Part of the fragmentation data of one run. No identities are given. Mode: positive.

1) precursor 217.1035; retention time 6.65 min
strong (>30%): 217.1040
medium (5-30%): 195.0169 193.0022 212.9979 151.9794 195.0019 98.9757 174.9902 146.9929 184.0707 128.0699 101.0574 104.0079 128.9824

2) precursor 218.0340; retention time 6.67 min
strong (>30%): 98.9754 159.0069 177.0179 134.0775 214.0010 117.9581 176.9359 162.0084 204.0827 135.9235 147.1195 193.9968 194.9906 116.0006

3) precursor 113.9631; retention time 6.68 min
strong (>30%): 113.9630
medium (5-30%): 90.9461 89.9620

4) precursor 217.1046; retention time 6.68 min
strong (>30%): 217.1051
medium (5-30%): 177.0159 212.9992 195.0143 134.9963 161.9782 206.8168 116.0046 111.0421 156.9818 173.9801 151.9639 129.9564 133.9663

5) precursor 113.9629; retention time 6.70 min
strong (>30%): 113.9633
medium (5-30%): 90.9485 88.0230 89.9485 100.9419

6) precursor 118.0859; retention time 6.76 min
strong (>30%): 118.0855
medium (5-30%): 98.9774

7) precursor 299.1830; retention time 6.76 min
strong (>30%): 299.1842
medium (5-30%): 154.9389 84.0825 210.9865 168.9775 277.0473 173.0318 216.9425 270.0966 239.9736 277.8204 195.1258 195.0206 230.1075

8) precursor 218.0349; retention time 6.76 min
strong (>30%): 133.9527 100.9898 176.9890 177.0161 178.0172 91.0528 122.0073 173.0809 116.9868 158.8113 193.9986 98.9750 81.0333 195.0431

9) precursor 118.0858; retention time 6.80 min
strong (>30%): 118.0855
medium (5-30%): 115.0182

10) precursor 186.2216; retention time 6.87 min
strong (>30%): 186.2186
medium (5-30%): 140.0018 164.0278 144.9922 171.0001 158.0150 170.9636 169.1217 146.9995 180.9994 98.9749 116.9856 131.0753 143.9577

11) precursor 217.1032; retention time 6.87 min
strong (>30%): 217.1044
medium (5-30%): 173.9816 98.9747 140.9963 119.0859 131.9855 174.9598 100.9888 132.9595 176.9895 207.0311 212.9930 133.9298 139.9974

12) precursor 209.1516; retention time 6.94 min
strong (>30%): 209.1523 125.9852
medium (5-30%): 197.0331 167.0125 198.0195 133.0974 139.9981 186.0365 100.9884 204.0331 143.9927 169.1244 150.9329 143.0092

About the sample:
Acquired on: maXis
Sample: run type: pooled QC
Dataset: CalTech murine model autism study
Tags: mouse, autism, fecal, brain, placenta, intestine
